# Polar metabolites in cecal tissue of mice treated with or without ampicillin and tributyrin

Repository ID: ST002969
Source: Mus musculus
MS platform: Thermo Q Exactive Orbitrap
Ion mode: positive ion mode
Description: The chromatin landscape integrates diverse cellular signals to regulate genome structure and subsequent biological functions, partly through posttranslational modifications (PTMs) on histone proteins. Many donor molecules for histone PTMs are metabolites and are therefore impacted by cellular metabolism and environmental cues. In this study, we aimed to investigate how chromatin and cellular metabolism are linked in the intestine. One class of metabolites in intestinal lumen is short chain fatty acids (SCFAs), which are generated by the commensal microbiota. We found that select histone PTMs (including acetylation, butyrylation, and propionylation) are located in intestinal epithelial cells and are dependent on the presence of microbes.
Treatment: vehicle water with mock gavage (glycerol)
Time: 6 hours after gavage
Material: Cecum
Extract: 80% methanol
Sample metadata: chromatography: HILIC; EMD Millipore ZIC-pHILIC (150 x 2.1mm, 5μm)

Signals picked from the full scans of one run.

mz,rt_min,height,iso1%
538.127,18.25,8.7e4,25
669.080,18.25,5.3e4,-
670.077,18.25,4.6e4,-
308.081,18.28,7.1e5,25
60.045,18.28,1.6e5,-
484.976,18.28,7.2e4,-
787.043,18.28,6.9e4,-
209.069,18.31,4.0e5,9
133.097,18.31,1.8e5,-
72.982,18.31,1.2e5,-
174.896,18.31,8.1e4,-
278.098,18.31,5.0e4,-
509.174,18.31,1.8e5,18
612.128,18.31,8.1e4,-
550.127,18.31,8.0e4,-
749.008,18.31,7.2e4,34
695.104,18.31,6.4e4,-
786.963,18.31,6.0e4,29
222.029,18.34,9.6e4,-
212.852,18.34,7.1e4,-
764.982,18.34,3.0e5,31
862.956,18.34,5.1e4,-
278.573,18.37,7.5e4,-
802.938,18.37,1.9e5,40
556.138,18.37,1.7e5,25
232.040,18.43,2.3e5,-
212.842,18.46,1.2e5,-
115.086,18.46,1.1e5,-
638.701,18.50,5.4e4,-
174.886,18.53,1.1e5,-
116.070,18.56,5.0e5,5
152.022,18.56,5.1e4,-
576.701,18.57,7.2e4,-
676.656,18.57,6.3e4,12
476.744,18.57,5.7e4,-
72.983,18.59,6.5e4,-
514.700,18.60,5.5e4,-
133.097,18.63,5.6e5,6
115.086,18.63,1.2e5,-
149.117,18.63,6.3e4,-
135.102,18.66,4.0e5,-
232.842,18.66,3.3e5,-
139.098,18.66,2.5e5,-
314.787,18.66,1.3e5,-
260.837,18.66,8.4e4,-
58.065,18.66,6.0e4,-
79.990,18.69,3.0e5,-
138.919,18.69,2.7e5,-
276.832,18.69,2.4e5,-
243.981,18.69,1.8e5,-
334.012,18.69,1.3e5,-
72.982,18.69,1.1e5,-
332.162,18.69,1.1e5,24
268.946,18.69,1.1e5,-
376.788,18.69,1.1e5,-
234.840,18.69,8.6e4,-
198.923,18.69,7.7e4,-
156.042,18.69,7.4e4,-
180.871,18.69,7.3e4,-
278.830,18.69,7.3e4,-
338.832,18.69,5.1e4,-
98.926,18.73,6.3e4,-
124.923,18.76,1.5e5,-
230.990,18.76,7.1e4,-
216.868,18.79,2.5e5,-
124.087,18.79,1.4e5,-
298.814,18.79,9.9e4,-
260.858,18.79,9.4e4,-
244.863,18.79,9.4e4,-
210.089,18.79,6.3e4,-
246.878,18.79,5.6e4,-
218.866,18.79,5.6e4,-
58.065,18.79,5.5e4,-
252.972,18.82,4.6e4,-
282.840,18.86,9.0e4,-
190.912,18.86,5.2e4,-
200.894,18.89,3.4e5,-
230.904,18.89,1.0e5,-
80.954,18.92,2.7e5,-
106.950,18.92,2.3e5,-
266.866,18.92,1.6e5,-
122.945,18.92,1.3e5,-
228.889,18.92,1.3e5,-
268.881,18.92,7.8e4,-
296.876,18.92,5.0e4,-
202.892,18.92,5.0e4,-
328.866,18.92,4.9e4,-
212.915,18.95,2.1e5,-
58.065,18.95,6.0e4,-
184.920,18.98,5.9e5,-
250.892,18.98,2.6e5,-
214.930,18.98,2.1e5,-
252.907,18.98,1.8e5,-
312.892,18.98,9.2e4,-
228.910,18.98,7.7e4,-
334.874,18.98,6.8e4,-
268.902,18.98,6.3e4,-
242.925,18.98,5.4e4,-
158.165,19.02,1.1e5,-
280.902,19.02,1.1e5,-
318.879,19.02,5.7e4,-
290.884,19.02,5.0e4,-
228.007,19.05,6.6e4,-
126.077,19.05,5.9e4,-
236.998,19.05,5.7e4,-
73.065,19.05,4.4e4,-
318.038,19.08,4.4e4,-
130.969,19.11,1.6e5,-
304.921,19.11,1.0e5,-
332.916,19.11,9.1e4,-
274.936,19.11,5.1e4,-
196.941,19.15,6.8e5,-
158.964,19.15,5.6e5,-
236.933,19.15,5.3e5,-
106.971,19.15,4.0e5,-
296.918,19.15,3.4e5,-
264.928,19.15,3.3e5,-
226.951,19.15,3.1e5,-
105.042,19.15,2.6e5,-
318.900,19.15,2.2e5,-
132.003,19.15,1.9e5,-
212.936,19.15,1.9e5,-
274.910,19.15,1.8e5,-
106.086,19.15,1.8e5,-
302.905,19.15,1.7e5,-
252.928,19.15,1.5e5,-
380.900,19.15,8.5e4,-
212.033,19.15,7.7e4,-
316.188,19.15,7.2e4,-
280.923,19.15,7.0e4,-
104.008,19.15,5.1e4,-
348.911,19.15,4.9e4,-
446.846,19.15,7.6e4,-
191.077,19.18,1.3e5,-
157.083,19.18,4.9e4,-
486.865,19.18,7.4e4,-
340.882,19.21,4.6e4,-
570.847,19.22,7.6e4,-
234.077,19.24,7.8e5,8
84.081,19.24,4.1e5,-
89.107,19.24,2.2e5,-
169.095,19.24,1.5e5,-
302.064,19.24,1.0e5,-
137.103,19.24,8.0e4,-
129.102,19.24,7.7e4,-
155.127,19.27,4.2e5,-
191.103,19.27,1.2e5,-
101.107,19.27,8.5e4,-
156.063,19.27,5.8e4,-
216.066,19.27,5.3e4,-
148.110,19.27,4.9e4,-
139.098,19.31,2.6e5,-
189.135,19.31,1.8e5,-
261.121,19.31,6.5e4,-
676.812,19.31,5.7e4,10
448.862,19.31,4.4e4,-
135.102,19.34,3.3e5,-
70.065,19.34,1.0e5,-
592.829,19.34,5.4e4,-
716.830,19.34,5.1e4,10
632.848,19.34,5.0e4,12
165.087,19.37,2.5e5,8
72.983,19.37,1.4e5,-
654.830,19.38,6.3e4,-
508.847,19.38,5.3e4,-
738.812,19.38,4.4e4,-
139.050,19.47,4.6e4,-
176.116,19.50,3.4e5,8
119.089,19.50,2.2e5,-
140.082,19.50,1.1e5,-
126.055,19.50,6.8e4,-
184.130,19.50,6.8e4,-
58.065,19.50,6.0e4,-
158.092,19.50,5.1e4,-
184.124,19.53,2.1e5,-
152.071,19.57,5.8e4,-
219.109,19.60,1.3e5,-
130.097,19.60,6.5e4,-
177.123,19.63,8.0e4,-
219.083,19.63,6.6e4,-
197.101,19.66,1.3e5,-
250.892,19.66,6.1e4,-
72.983,19.70,1.2e5,-
386.207,19.70,1.2e5,17
308.091,19.70,9.7e4,-
184.920,19.70,8.9e4,-
252.163,19.70,7.8e4,-
186.912,19.70,5.2e4,-
158.092,19.70,5.0e4,-
164.930,19.73,2.0e5,-
213.075,19.73,6.5e4,-
92.070,19.76,4.4e4,-
118.061,19.83,5.3e4,-
90.055,19.93,5.5e5,-
144.927,19.93,4.1e5,-
139.098,19.93,2.4e5,-
58.065,19.93,6.7e4,-
100.076,20.26,5.7e5,-
142.948,20.26,3.2e5,-
180.904,20.26,1.3e5,-
